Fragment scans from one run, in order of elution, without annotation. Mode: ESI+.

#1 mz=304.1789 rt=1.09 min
```
1) (86.097,24)
2) (127.048,15)
3) (157.098,22)
4) (157.133,14)
5) (173.091,29)
6) (185.130,15)
7) (185.160,16)
8) (187.112,18)
9) (188.071,23)
10) (189.130,17)
11) (213.164,21)
12) (245.129,31)
13) (287.156,15)
14) (304.182,100)
```

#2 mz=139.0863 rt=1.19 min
```
1) (97.076,6)
2) (111.060,7)
3) (121.075,50)
4) (139.089,100)
```

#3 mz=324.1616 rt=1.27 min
```
1) (129.104,16)
2) (166.067,23)
3) (183.149,55)
4) (199.067,17)
5) (207.107,26)
6) (227.171,15)
7) (229.129,18)
8) (229.155,65)
9) (244.160,44)
10) (255.102,19)
11) (272.136,100)
12) (273.143,28)
13) (315.184,19)
14) (315.206,20)
```

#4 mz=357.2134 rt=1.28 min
```
1) (86.095,16)
2) (129.101,14)
3) (183.113,16)
4) (199.104,13)
5) (199.178,11)
6) (212.084,11)
7) (225.120,13)
8) (227.110,16)
9) (227.177,23)
10) (228.135,11)
11) (242.150,100)
12) (243.136,17)
13) (244.127,14)
14) (357.213,64)
```

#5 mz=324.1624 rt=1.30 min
```
1) (120.078,21)
2) (173.093,12)
3) (183.151,31)
4) (229.154,51)
5) (230.161,11)
6) (235.103,11)
7) (243.107,10)
8) (244.170,19)
9) (255.103,12)
10) (272.136,100)
11) (273.137,22)
12) (307.143,11)
13) (311.163,12)
14) (315.204,14)
```

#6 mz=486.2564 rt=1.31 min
```
1) (86.097,11)
2) (229.113,13)
3) (229.149,21)
4) (242.150,18)
5) (244.162,20)
6) (245.082,11)
7) (245.115,100)
8) (246.115,18)
9) (260.160,21)
10) (261.144,37)
11) (301.153,14)
12) (483.253,16)
13) (484.235,26)
14) (486.252,100)
```

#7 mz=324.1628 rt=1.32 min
```
1) (159.087,22)
2) (166.090,32)
3) (183.150,26)
4) (213.093,21)
5) (219.150,33)
6) (229.150,85)
7) (230.110,21)
8) (230.155,20)
9) (272.132,100)
10) (273.137,50)
11) (292.159,26)
12) (301.133,21)
13) (301.162,29)
14) (315.205,27)
```

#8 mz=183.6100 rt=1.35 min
```
1) (86.099,99)
2) (87.103,58)
3) (93.033,50)
4) (110.071,76)
5) (116.071,100)
6) (120.078,53)
7) (138.081,47)
8) (155.112,43)
9) (159.969,55)
10) (166.046,59)
11) (166.066,49)
12) (180.072,44)
```

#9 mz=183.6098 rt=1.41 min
```
1) (86.097,20)
2) (87.094,24)
3) (110.073,100)
4) (116.066,24)
5) (132.083,13)
6) (138.067,33)
7) (141.961,7)
8) (156.074,38)
9) (156.946,7)
10) (157.127,22)
11) (159.968,13)
12) (165.107,16)
13) (168.110,21)
14) (178.139,18)
```

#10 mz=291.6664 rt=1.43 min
```
1) (84.044,37)
2) (118.083,41)
3) (129.102,100)
4) (188.070,39)
5) (195.083,30)
6) (201.121,27)
7) (205.094,46)
8) (212.105,37)
9) (215.136,86)
10) (219.162,85)
11) (221.173,30)
12) (240.104,29)
13) (240.135,50)
14) (247.153,40)
```

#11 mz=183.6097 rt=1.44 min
```
1) (110.042,21)
2) (110.071,100)
3) (116.068,57)
4) (117.075,25)
5) (118.084,21)
6) (123.039,27)
7) (138.068,18)
8) (138.093,31)
9) (139.069,22)
10) (156.078,25)
11) (159.966,22)
12) (165.101,20)
13) (166.060,23)
14) (178.121,23)
```

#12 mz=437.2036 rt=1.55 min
```
1) (110.071,3)
2) (136.077,5)
3) (187.108,3)
4) (203.067,5)
5) (203.103,100)
6) (204.105,12)
7) (207.114,8)
8) (215.138,3)
9) (244.129,39)
10) (245.130,5)
11) (262.143,3)
12) (428.249,4)
13) (435.215,5)
14) (437.210,10)
```

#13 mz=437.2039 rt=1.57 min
```
1) (110.072,5)
2) (147.074,3)
3) (201.125,5)
4) (203.102,100)
5) (204.106,10)
6) (207.110,7)
7) (229.157,4)
8) (237.128,3)
9) (244.129,43)
10) (245.130,4)
11) (323.141,3)
12) (332.158,3)
13) (428.250,8)
14) (437.210,18)
```

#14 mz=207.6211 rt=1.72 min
```
1) (84.042,36)
2) (102.044,17)
3) (116.097,13)
4) (129.099,15)
5) (130.052,100)
6) (138.127,16)
7) (143.118,48)
8) (147.070,14)
9) (148.068,13)
10) (150.052,18)
11) (164.074,18)
12) (171.117,28)
13) (175.120,15)
14) (188.071,18)
```

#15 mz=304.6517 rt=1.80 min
```
1) (120.081,16)
2) (127.029,17)
3) (129.102,30)
4) (145.047,30)
5) (159.121,16)
6) (173.095,17)
7) (175.090,21)
8) (175.120,18)
9) (185.124,23)
10) (187.106,22)
11) (200.184,23)
12) (205.099,21)
13) (226.157,16)
14) (244.165,100)
```

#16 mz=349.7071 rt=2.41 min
```
1) (120.065,9)
2) (143.118,100)
3) (144.120,8)
4) (171.113,84)
5) (172.116,6)
6) (183.150,49)
7) (199.106,11)
8) (211.143,23)
9) (217.118,50)
10) (218.121,7)
11) (268.164,10)
12) (312.190,40)
13) (313.194,7)
14) (318.161,21)
```

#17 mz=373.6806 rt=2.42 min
```
1) (86.096,29)
2) (132.102,54)
3) (167.083,47)
4) (171.114,29)
5) (195.080,27)
6) (215.138,35)
7) (217.133,33)
8) (241.086,34)
9) (243.135,29)
10) (244.164,100)
11) (245.132,41)
12) (245.172,18)
13) (259.076,92)
14) (315.168,27)
```

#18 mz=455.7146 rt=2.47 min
```
1) (120.083,28)
2) (197.128,28)
3) (217.134,32)
4) (226.123,28)
5) (229.152,54)
6) (244.127,76)
7) (244.164,100)
8) (245.130,28)
9) (311.107,28)
10) (337.175,61)
11) (339.102,33)
12) (413.698,39)
13) (414.192,31)
14) (437.701,50)
```

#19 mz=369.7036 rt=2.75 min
```
1) (86.095,5)
2) (116.071,100)
3) (117.077,5)
4) (183.149,7)
5) (188.080,6)
6) (218.089,8)
7) (218.129,5)
8) (234.126,6)
9) (236.103,14)
10) (254.111,14)
11) (264.092,5)
12) (272.124,8)
13) (329.174,5)
14) (349.186,6)
```

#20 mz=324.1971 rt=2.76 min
```
1) (110.072,12)
2) (116.071,100)
3) (120.080,8)
4) (166.060,21)
5) (169.134,8)
6) (185.165,10)
7) (199.141,6)
8) (209.105,31)
9) (211.138,6)
10) (213.161,14)
11) (244.127,20)
12) (261.135,7)
13) (279.142,8)
14) (322.184,24)
```

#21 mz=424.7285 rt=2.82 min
```
1) (114.093,22)
2) (116.071,14)
3) (143.116,9)
4) (187.100,9)
5) (197.104,11)
6) (215.140,63)
7) (217.133,19)
8) (229.155,73)
9) (230.161,13)
10) (245.128,14)
11) (265.160,32)
12) (292.143,11)
13) (307.165,100)
14) (382.713,13)
```

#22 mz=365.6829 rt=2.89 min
```
1) (120.074,5)
2) (147.112,23)
3) (167.081,80)
4) (168.084,8)
5) (215.082,25)
6) (217.133,44)
7) (226.157,7)
8) (229.154,20)
9) (243.080,19)
10) (244.164,100)
11) (245.127,10)
12) (245.168,15)
13) (247.140,9)
14) (340.132,19)
```

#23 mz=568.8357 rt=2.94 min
```
1) (186.123,17)
2) (213.088,8)
3) (214.118,19)
4) (226.118,10)
5) (228.169,6)
6) (229.156,6)
7) (230.114,100)
8) (231.102,26)
9) (243.133,8)
10) (284.124,9)
11) (328.224,5)
12) (339.203,9)
13) (468.247,8)
14) (568.836,5)
```

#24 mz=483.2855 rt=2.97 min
```
1) (183.149,10)
2) (211.143,12)
3) (215.139,100)
4) (216.142,12)
5) (294.181,2)
6) (308.198,4)
7) (316.184,9)
8) (376.219,2)
9) (391.232,3)
10) (409.247,4)
11) (421.279,3)
12) (474.283,3)
13) (474.784,2)
14) (483.282,3)
```

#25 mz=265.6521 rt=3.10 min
```
1) (86.094,35)
2) (115.088,47)
3) (120.084,42)
4) (121.081,26)
5) (127.090,58)
6) (132.101,25)
7) (155.077,100)
8) (183.149,28)
9) (186.113,20)
10) (217.136,28)
11) (229.108,22)
12) (243.153,18)
13) (256.142,47)
14) (262.154,22)
```

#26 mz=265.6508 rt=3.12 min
```
1) (86.098,100)
2) (120.081,36)
3) (127.087,86)
4) (132.108,31)
5) (155.081,94)
6) (176.076,27)
7) (218.138,33)
8) (233.093,25)
9) (243.114,26)
10) (256.145,59)
11) (257.143,26)
12) (258.103,25)
13) (262.114,29)
14) (262.147,36)
```

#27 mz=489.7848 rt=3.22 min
```
1) (116.071,38)
2) (171.149,11)
3) (173.128,30)
4) (199.142,16)
5) (201.127,12)
6) (203.101,39)
7) (226.116,10)
8) (229.153,84)
9) (230.158,8)
10) (326.207,100)
11) (327.210,18)
12) (340.164,19)
13) (342.179,9)
14) (453.246,16)
```

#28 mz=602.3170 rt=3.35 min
```
1) (116.073,20)
2) (185.159,14)
3) (211.141,14)
4) (215.141,15)
5) (217.135,20)
6) (229.153,100)
7) (230.111,25)
8) (230.157,15)
9) (244.127,26)
10) (263.140,14)
11) (326.205,17)
12) (332.144,15)
13) (374.173,15)
14) (602.322,37)
```

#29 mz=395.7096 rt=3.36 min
```
1) (110.071,15)
2) (118.084,29)
3) (120.081,40)
4) (155.081,24)
5) (197.129,19)
6) (217.128,28)
7) (218.115,15)
8) (218.134,15)
9) (229.154,100)
10) (233.131,23)
11) (245.130,31)
12) (252.126,15)
13) (261.125,34)
14) (302.150,15)
```

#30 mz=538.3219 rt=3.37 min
```
1) (120.080,11)
2) (195.113,10)
3) (211.145,8)
4) (213.155,11)
5) (215.137,100)
6) (216.143,15)
7) (217.129,13)
8) (229.154,25)
9) (230.152,8)
10) (244.129,11)
11) (263.126,12)
12) (326.209,20)
13) (328.223,9)
14) (420.242,11)
```

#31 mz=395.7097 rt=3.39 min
```
1) (116.070,12)
2) (120.084,19)
3) (155.077,10)
4) (166.062,10)
5) (217.130,21)
6) (229.156,100)
7) (230.157,35)
8) (237.059,11)
9) (237.136,46)
10) (245.128,28)
11) (252.156,12)
12) (279.157,20)
13) (350.220,17)
14) (351.225,11)
```

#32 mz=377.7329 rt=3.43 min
```
1) (116.072,32)
2) (183.153,15)
3) (195.148,15)
4) (197.130,15)
5) (217.132,18)
6) (225.172,14)
7) (229.154,100)
8) (230.160,24)
9) (265.164,22)
10) (282.192,51)
11) (290.138,42)
12) (291.140,19)
13) (296.200,15)
14) (376.216,13)
```

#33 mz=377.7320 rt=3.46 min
```
1) (86.100,18)
2) (118.076,18)
3) (147.097,19)
4) (183.143,19)
5) (197.105,16)
6) (229.153,100)
7) (234.120,16)
8) (254.183,16)
9) (273.198,17)
10) (283.193,24)
11) (297.117,16)
12) (300.119,17)
13) (376.190,29)
14) (376.221,29)
```

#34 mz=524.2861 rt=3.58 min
```
1) (116.067,33)
2) (169.133,19)
3) (171.091,26)
4) (181.094,23)
5) (215.138,97)
6) (217.131,24)
7) (229.156,54)
8) (244.128,30)
9) (282.162,22)
10) (310.148,35)
11) (395.230,43)
12) (396.230,25)
13) (413.224,19)
14) (524.286,100)
```

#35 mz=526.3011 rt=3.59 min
```
1) (116.073,15)
2) (169.075,8)
3) (171.090,21)
4) (181.095,23)
5) (215.137,34)
6) (227.153,24)
7) (228.159,8)
8) (229.157,25)
9) (284.179,17)
10) (312.172,16)
11) (395.231,21)
12) (396.233,9)
13) (413.223,13)
14) (526.303,100)
```

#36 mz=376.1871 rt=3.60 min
```
1) (96.044,25)
2) (116.075,50)
3) (130.061,40)
4) (168.101,34)
5) (183.117,28)
6) (197.124,27)
7) (229.158,69)
8) (231.157,28)
9) (244.136,41)
10) (245.098,38)
11) (245.143,50)
12) (263.140,26)
13) (358.169,39)
14) (376.184,100)
```

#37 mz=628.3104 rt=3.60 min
```
1) (116.073,44)
2) (183.146,44)
3) (201.118,49)
4) (211.142,41)
5) (217.134,42)
6) (227.116,55)
7) (229.155,100)
8) (230.106,45)
9) (244.132,61)
10) (245.119,64)
11) (255.111,47)
12) (283.108,92)
13) (326.208,61)
14) (344.177,51)
```

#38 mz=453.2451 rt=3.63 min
```
1) (116.071,34)
2) (118.083,21)
3) (120.081,21)
4) (166.084,48)
5) (217.137,23)
6) (225.060,44)
7) (226.070,21)
8) (227.100,29)
9) (229.153,100)
10) (239.173,35)
11) (244.123,23)
12) (265.156,25)
13) (270.137,21)
14) (318.168,21)
```

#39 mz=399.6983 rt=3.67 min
```
1) (116.071,100)
2) (117.073,7)
3) (136.075,8)
4) (175.112,7)
5) (183.150,6)
6) (229.157,8)
7) (230.157,9)
8) (233.131,14)
9) (233.160,7)
10) (275.175,8)
11) (279.152,6)
12) (282.132,8)
13) (339.167,6)
14) (362.174,19)
```

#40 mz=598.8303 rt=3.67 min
```
1) (144.101,20)
2) (215.141,17)
3) (227.102,26)
4) (229.154,45)
5) (243.173,18)
6) (244.130,18)
7) (245.112,73)
8) (263.137,21)
9) (271.165,31)
10) (342.186,25)
11) (344.182,100)
12) (360.198,41)
13) (455.263,24)
14) (583.324,55)
```

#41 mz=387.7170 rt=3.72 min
```
1) (114.082,25)
2) (132.099,22)
3) (158.098,23)
4) (165.068,21)
5) (168.096,26)
6) (187.104,25)
7) (203.112,34)
8) (215.044,24)
9) (229.146,60)
10) (251.073,23)
11) (302.161,100)
12) (303.157,27)
13) (307.134,25)
14) (354.740,21)
```

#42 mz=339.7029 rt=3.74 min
```
1) (86.099,14)
2) (105.033,12)
3) (116.070,73)
4) (183.093,9)
5) (185.111,17)
6) (195.087,15)
7) (212.117,100)
8) (213.121,32)
9) (240.116,17)
10) (258.051,8)
11) (280.174,9)
12) (325.201,36)
13) (326.212,12)
14) (336.176,9)
```

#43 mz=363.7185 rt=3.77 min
```
1) (132.102,30)
2) (153.060,17)
3) (172.081,19)
4) (183.147,25)
5) (225.900,23)
6) (229.153,100)
7) (230.161,48)
8) (254.105,21)
9) (260.153,45)
10) (288.134,56)
11) (289.135,23)
12) (295.078,19)
13) (346.074,20)
14) (363.722,24)
```

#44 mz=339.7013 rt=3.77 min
```
1) (99.081,20)
2) (116.072,100)
3) (120.077,18)
4) (183.145,14)
5) (212.094,15)
6) (212.116,45)
7) (219.079,20)
8) (245.129,20)
9) (258.063,13)
10) (287.138,16)
11) (296.202,15)
12) (324.166,20)
13) (325.213,45)
14) (328.159,13)
```

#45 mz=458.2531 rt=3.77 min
```
1) (110.073,17)
2) (116.068,43)
3) (160.054,8)
4) (162.088,10)
5) (169.087,7)
6) (183.153,13)
7) (229.155,100)
8) (230.163,9)
9) (233.135,7)
10) (245.129,11)
11) (261.135,10)
12) (289.156,11)
13) (366.178,24)
14) (393.734,11)
```

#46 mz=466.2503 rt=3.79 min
```
1) (116.071,100)
2) (170.121,20)
3) (183.148,19)
4) (217.133,20)
5) (229.150,98)
6) (239.083,85)
7) (244.162,22)
8) (245.130,24)
9) (277.162,33)
10) (305.149,24)
11) (315.155,22)
12) (371.200,27)
13) (399.216,43)
14) (466.247,22)
```

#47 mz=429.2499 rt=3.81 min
```
1) (116.074,27)
2) (158.080,19)
3) (171.079,16)
4) (172.102,13)
5) (187.126,13)
6) (200.084,18)
7) (215.144,28)
8) (227.149,41)
9) (228.157,31)
10) (244.129,15)
11) (254.106,14)
12) (298.171,55)
13) (316.165,45)
14) (429.255,100)
```

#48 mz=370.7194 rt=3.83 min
```
1) (160.113,45)
2) (169.135,18)
3) (174.128,36)
4) (189.087,11)
5) (227.009,12)
6) (227.106,22)
7) (239.156,14)
8) (244.127,100)
9) (273.195,61)
10) (274.198,20)
11) (301.154,13)
12) (301.195,49)
13) (302.181,26)
14) (346.239,14)
```

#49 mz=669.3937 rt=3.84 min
```
1) (183.147,28)
2) (211.150,27)
3) (215.141,65)
4) (229.152,86)
5) (230.110,44)
6) (244.130,47)
7) (282.090,23)
8) (314.155,23)
9) (341.183,37)
10) (342.173,23)
11) (344.185,100)
12) (395.271,30)
13) (473.270,32)
14) (667.358,33)
```

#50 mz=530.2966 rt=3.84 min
```
1) (110.068,11)
2) (116.071,26)
3) (183.144,19)
4) (212.154,11)
5) (217.131,11)
6) (228.119,12)
7) (229.155,100)
8) (241.084,11)
9) (252.142,20)
10) (255.110,12)
11) (302.145,20)
12) (322.088,11)
13) (360.208,16)
14) (530.304,26)
```

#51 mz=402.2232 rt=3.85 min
```
1) (116.071,18)
2) (167.123,13)
3) (169.132,7)
4) (197.130,12)
5) (199.110,11)
6) (226.113,6)
7) (239.176,10)
8) (241.116,7)
9) (243.132,81)
10) (244.130,11)
11) (257.153,19)
12) (339.121,9)
13) (358.195,8)
14) (402.225,100)
```

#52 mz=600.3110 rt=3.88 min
```
1) (116.071,21)
2) (183.145,40)
3) (211.139,21)
4) (229.150,44)
5) (230.113,38)
6) (247.118,100)
7) (248.119,17)
8) (263.142,23)
9) (275.113,84)
10) (326.202,28)
11) (360.190,40)
12) (372.166,69)
13) (485.251,82)
14) (486.253,32)
```

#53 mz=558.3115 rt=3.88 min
```
1) (211.143,24)
2) (215.133,41)
3) (219.110,25)
4) (223.107,19)
5) (229.156,24)
6) (230.113,23)
7) (236.141,56)
8) (237.126,37)
9) (263.131,20)
10) (264.137,100)
11) (308.192,24)
12) (360.194,45)
13) (361.196,18)
14) (556.260,26)
```

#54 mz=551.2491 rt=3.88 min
```
1) (116.069,28)
2) (158.066,12)
3) (213.086,12)
4) (213.158,16)
5) (215.138,12)
6) (229.150,30)
7) (230.114,27)
8) (230.153,17)
9) (245.127,13)
10) (365.211,16)
11) (375.158,13)
12) (383.713,12)
13) (399.188,12)
14) (551.241,100)
```

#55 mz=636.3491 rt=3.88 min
```
1) (116.074,36)
2) (166.089,65)
3) (171.148,28)
4) (199.103,20)
5) (227.100,36)
6) (229.152,100)
7) (230.115,28)
8) (244.125,19)
9) (245.111,32)
10) (265.150,21)
11) (326.212,26)
12) (342.180,28)
13) (491.250,19)
14) (583.317,20)
```

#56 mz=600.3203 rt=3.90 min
```
1) (116.071,24)
2) (183.151,30)
3) (211.128,17)
4) (229.153,100)
5) (230.114,30)
6) (245.122,21)
7) (247.118,66)
8) (275.118,75)
9) (326.212,33)
10) (360.195,37)
11) (372.165,48)
12) (485.255,55)
13) (486.267,17)
14) (600.317,48)
```

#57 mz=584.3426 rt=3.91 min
```
1) (116.072,50)
2) (213.092,25)
3) (213.163,38)
4) (215.135,27)
5) (229.150,35)
6) (230.109,24)
7) (237.125,25)
8) (241.154,28)
9) (245.110,33)
10) (245.138,24)
11) (263.135,54)
12) (360.192,100)
13) (361.206,48)
14) (584.351,30)
```

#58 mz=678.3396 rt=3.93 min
```
1) (183.148,32)
2) (211.143,38)
3) (229.153,14)
4) (240.051,25)
5) (244.129,9)
6) (245.114,17)
7) (258.062,51)
8) (325.139,100)
9) (326.135,12)
10) (326.207,47)
11) (353.135,51)
12) (450.189,11)
13) (563.269,21)
14) (678.335,78)
```

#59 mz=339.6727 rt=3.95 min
```
1) (86.088,17)
2) (116.049,29)
3) (116.073,72)
4) (185.051,15)
5) (212.116,17)
6) (231.117,30)
7) (240.052,46)
8) (257.085,16)
9) (258.058,77)
10) (283.102,18)
11) (325.064,16)
12) (325.139,100)
13) (326.145,36)
14) (334.092,15)
```

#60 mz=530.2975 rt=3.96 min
```
1) (172.137,19)
2) (183.150,28)
3) (185.166,13)
4) (198.157,13)
5) (200.153,12)
6) (215.133,18)
7) (227.116,24)
8) (229.154,100)
9) (230.152,40)
10) (255.112,39)
11) (283.106,14)
12) (287.162,15)
13) (380.161,25)
14) (530.301,48)
```

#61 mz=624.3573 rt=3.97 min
```
1) (116.068,8)
2) (183.151,5)
3) (229.154,100)
4) (230.118,16)
5) (230.157,9)
6) (231.119,5)
7) (244.126,8)
8) (245.123,7)
9) (283.130,17)
10) (326.210,7)
11) (344.187,8)
12) (393.964,7)
13) (477.983,7)
14) (622.027,86)
```

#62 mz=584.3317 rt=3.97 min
```
1) (120.083,38)
2) (183.144,30)
3) (211.145,44)
4) (227.100,32)
5) (229.158,28)
6) (231.126,33)
7) (241.153,80)
8) (242.148,33)
9) (244.126,32)
10) (245.116,42)
11) (263.141,32)
12) (326.212,44)
13) (344.173,77)
14) (360.192,100)
```

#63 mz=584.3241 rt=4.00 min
```
1) (116.073,18)
2) (183.148,70)
3) (211.141,45)
4) (231.125,72)
5) (232.125,16)
6) (259.116,61)
7) (260.117,17)
8) (326.208,100)
9) (327.209,20)
10) (356.167,28)
11) (360.190,49)
12) (469.255,51)
13) (470.269,16)
14) (584.332,30)
```

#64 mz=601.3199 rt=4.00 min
```
1) (201.122,23)
2) (229.112,17)
3) (229.156,100)
4) (235.137,18)
5) (245.100,20)
6) (245.122,20)
7) (300.196,18)
8) (326.210,22)
9) (342.169,21)
10) (383.226,80)
11) (385.242,22)
12) (399.204,16)
13) (411.218,61)
14) (484.279,15)
```

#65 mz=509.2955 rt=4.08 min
```
1) (116.072,42)
2) (229.155,30)
3) (234.115,6)
4) (281.092,7)
5) (281.148,82)
6) (282.154,19)
7) (326.198,6)
8) (327.197,5)
9) (327.213,6)
10) (366.242,28)
11) (394.233,100)
12) (395.230,12)
13) (465.265,5)
14) (509.295,26)
```

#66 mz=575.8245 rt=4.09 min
```
1) (116.071,20)
2) (197.166,16)
3) (199.106,13)
4) (215.146,10)
5) (225.160,38)
6) (227.099,20)
7) (229.116,9)
8) (229.155,27)
9) (230.115,12)
10) (245.117,14)
11) (326.177,10)
12) (342.180,28)
13) (344.180,100)
14) (345.185,12)
```

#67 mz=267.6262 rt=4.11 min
```
1) (95.060,23)
2) (165.031,16)
3) (166.066,22)
4) (167.060,100)
5) (167.121,24)
6) (169.074,17)
7) (178.135,39)
8) (185.075,42)
9) (186.069,14)
10) (202.088,14)
11) (209.114,17)
12) (212.993,21)
13) (220.147,19)
14) (227.115,32)
```

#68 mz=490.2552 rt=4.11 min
```
1) (116.070,16)
2) (137.083,11)
3) (183.148,16)
4) (197.132,10)
5) (229.153,100)
6) (231.141,10)
7) (235.111,14)
8) (240.188,11)
9) (244.137,14)
10) (245.111,18)
11) (279.138,11)
12) (326.159,12)
13) (345.170,11)
14) (359.133,13)
```

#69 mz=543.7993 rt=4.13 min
```
1) (116.047,8)
2) (116.072,100)
3) (207.106,9)
4) (211.140,9)
5) (215.137,12)
6) (229.154,20)
7) (233.135,17)
8) (244.124,8)
9) (271.142,9)
10) (326.206,12)
11) (337.234,9)
12) (342.185,8)
13) (365.166,8)
14) (533.250,8)
```

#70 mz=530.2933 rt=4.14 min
```
1) (78.881,12)
2) (116.068,25)
3) (136.084,16)
4) (208.059,12)
5) (213.123,14)
6) (215.138,20)
7) (217.126,12)
8) (229.156,100)
9) (230.157,30)
10) (244.132,12)
11) (266.119,16)
12) (302.141,15)
13) (403.192,12)
14) (530.296,66)
```

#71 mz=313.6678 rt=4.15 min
```
1) (116.072,52)
2) (160.049,13)
3) (173.119,5)
4) (178.061,18)
5) (188.047,15)
6) (200.162,10)
7) (206.057,30)
8) (207.053,7)
9) (211.142,9)
10) (273.134,100)
11) (274.141,19)
12) (295.223,8)
13) (301.127,38)
14) (302.126,6)
```

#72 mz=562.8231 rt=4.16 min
```
1) (118.087,19)
2) (199.143,20)
3) (200.139,18)
4) (227.096,32)
5) (229.153,31)
6) (237.091,19)
7) (244.136,19)
8) (263.149,19)
9) (332.163,29)
10) (342.181,34)
11) (344.179,100)
12) (345.187,28)
13) (427.262,24)
14) (455.271,21)
```

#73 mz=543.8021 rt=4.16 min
```
1) (116.070,100)
2) (118.053,17)
3) (132.099,15)
4) (200.134,17)
5) (207.115,26)
6) (211.141,21)
7) (215.124,15)
8) (229.158,38)
9) (244.131,17)
10) (252.069,17)
11) (267.078,18)
12) (296.098,25)
13) (376.229,16)
14) (384.114,14)
```

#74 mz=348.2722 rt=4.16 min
```
1) (156.127,22)
2) (166.099,22)
3) (173.121,100)
4) (184.128,20)
5) (203.079,33)
6) (213.146,99)
7) (221.067,20)
8) (226.088,21)
9) (235.080,20)
10) (249.217,19)
11) (277.208,34)
12) (277.233,38)
13) (295.222,87)
14) (338.188,20)
```

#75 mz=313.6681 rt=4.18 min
```
1) (95.085,12)
2) (116.073,100)
3) (169.132,13)
4) (178.060,24)
5) (180.082,10)
6) (183.151,15)
7) (200.146,17)
8) (206.058,19)
9) (206.081,10)
10) (268.157,10)
11) (273.136,77)
12) (274.142,16)
13) (301.129,53)
14) (302.138,17)
```

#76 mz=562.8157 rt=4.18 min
```
1) (116.065,38)
2) (171.150,74)
3) (199.141,100)
4) (227.102,86)
5) (229.148,39)
6) (230.111,34)
7) (245.106,47)
8) (264.138,41)
9) (330.200,35)
10) (342.188,53)
11) (344.186,79)
12) (345.184,39)
13) (455.259,43)
14) (491.246,33)
```

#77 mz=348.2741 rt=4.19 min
```
1) (155.102,12)
2) (165.121,12)
3) (173.120,66)
4) (188.152,33)
5) (189.108,13)
6) (193.106,12)
7) (213.149,33)
8) (214.154,29)
9) (219.131,16)
10) (231.212,19)
11) (234.151,100)
12) (235.139,17)
13) (277.206,14)
14) (295.225,23)
```

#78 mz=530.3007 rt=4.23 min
```
1) (116.058,29)
2) (116.075,44)
3) (155.070,43)
4) (177.118,32)
5) (183.149,42)
6) (223.053,27)
7) (227.111,28)
8) (229.153,100)
9) (257.092,34)
10) (283.114,29)
11) (299.140,28)
12) (302.146,29)
13) (360.197,36)
14) (530.296,81)
```

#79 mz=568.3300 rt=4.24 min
```
1) (116.068,17)
2) (175.100,15)
3) (193.101,48)
4) (194.100,23)
5) (197.128,19)
6) (215.133,17)
7) (221.092,69)
8) (226.124,25)
9) (230.110,100)
10) (269.181,20)
11) (326.207,16)
12) (339.205,20)
13) (409.249,20)
14) (468.255,27)
```

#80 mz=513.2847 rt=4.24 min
```
1) (110.074,23)
2) (116.071,43)
3) (120.994,20)
4) (199.089,33)
5) (227.105,37)
6) (229.155,32)
7) (245.110,100)
8) (274.074,22)
9) (283.081,36)
10) (344.185,28)
11) (366.202,36)
12) (374.179,25)
13) (383.244,21)
14) (398.230,20)
```

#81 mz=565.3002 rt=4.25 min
```
1) (116.074,10)
2) (171.151,9)
3) (193.097,41)
4) (194.095,8)
5) (199.112,8)
6) (213.094,12)
7) (221.091,35)
8) (226.119,14)
9) (229.142,10)
10) (229.154,9)
11) (230.113,100)
12) (344.184,35)
13) (446.200,14)
14) (468.241,11)
```

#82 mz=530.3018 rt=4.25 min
```
1) (116.072,36)
2) (136.078,20)
3) (217.121,18)
4) (225.158,21)
5) (229.155,100)
6) (230.156,37)
7) (233.148,22)
8) (271.147,58)
9) (284.136,26)
10) (338.134,19)
11) (384.237,21)
12) (399.176,19)
13) (505.319,18)
14) (528.268,24)
```

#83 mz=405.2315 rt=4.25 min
```
1) (106.047,25)
2) (197.127,22)
3) (223.132,22)
4) (227.105,30)
5) (229.155,24)
6) (243.128,35)
7) (244.128,100)
8) (249.070,22)
9) (255.160,26)
10) (293.203,22)
11) (303.196,24)
12) (314.223,21)
13) (342.221,28)
14) (351.073,26)
```

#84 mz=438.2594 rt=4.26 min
```
1) (112.106,23)
2) (116.070,100)
3) (180.083,25)
4) (183.148,32)
5) (230.155,26)
6) (245.170,30)
7) (266.083,30)
8) (270.158,22)
9) (273.078,24)
10) (289.152,40)
11) (305.113,24)
12) (323.203,37)
13) (326.197,33)
14) (374.171,26)
```

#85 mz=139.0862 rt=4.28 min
```
1) (109.072,27)
2) (121.071,16)
3) (126.954,19)
4) (139.089,100)
```

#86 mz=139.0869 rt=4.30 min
```
1) (121.073,24)
2) (139.086,100)
```

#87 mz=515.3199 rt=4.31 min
```
1) (116.070,23)
2) (120.058,18)
3) (171.150,41)
4) (186.043,19)
5) (193.117,24)
6) (199.141,46)
7) (201.127,16)
8) (206.041,15)
9) (229.157,95)
10) (230.117,23)
11) (245.117,100)
12) (295.163,16)
13) (296.178,16)
14) (374.177,25)
```

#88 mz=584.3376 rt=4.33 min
```
1) (158.060,28)
2) (211.180,37)
3) (215.140,100)
4) (229.146,21)
5) (239.172,21)
6) (243.154,38)
7) (244.134,50)
8) (245.129,26)
9) (324.197,35)
10) (342.221,37)
11) (370.191,22)
12) (370.218,29)
13) (437.276,26)
14) (566.323,28)
```

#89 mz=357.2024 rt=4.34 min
```
1) (85.104,21)
2) (132.100,20)
3) (164.086,19)
4) (170.058,20)
5) (184.133,19)
6) (205.091,20)
7) (212.149,18)
8) (215.142,20)
9) (229.153,100)
10) (230.155,32)
11) (239.075,19)
12) (247.122,80)
13) (264.098,18)
14) (275.100,35)
```

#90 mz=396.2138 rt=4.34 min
```
1) (135.066,11)
2) (183.154,15)
3) (222.958,11)
4) (226.046,15)
5) (227.981,11)
6) (229.155,100)
7) (231.119,25)
8) (240.053,22)
9) (258.060,13)
10) (304.129,17)
11) (325.144,69)
12) (326.145,21)
13) (349.162,12)
14) (353.134,30)
```

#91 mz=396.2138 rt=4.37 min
```
1) (173.133,18)
2) (206.051,12)
3) (229.096,15)
4) (229.154,92)
5) (240.051,29)
6) (258.045,12)
7) (274.160,13)
8) (294.113,18)
9) (301.131,12)
10) (325.139,100)
11) (326.150,16)
12) (335.136,14)
13) (353.139,21)
14) (354.146,13)
```

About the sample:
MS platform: maXis
Preparation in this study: Cultures in Tryptic Soy Broth, freeze-thawed to lyse cells, supernatant cleaned with Phree phospholipid removal plate using methanol, dried, resuspended in methanol with internal standard; LC-MS/MS on maXis qTOF.
Extract: methanol
Medium: Tryptic Soy Broth
Setting: healthy human skin isolate
Material: bacterial culture supernatant extract
Run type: medium control
Study: Staphylococcus healthy skin isolates
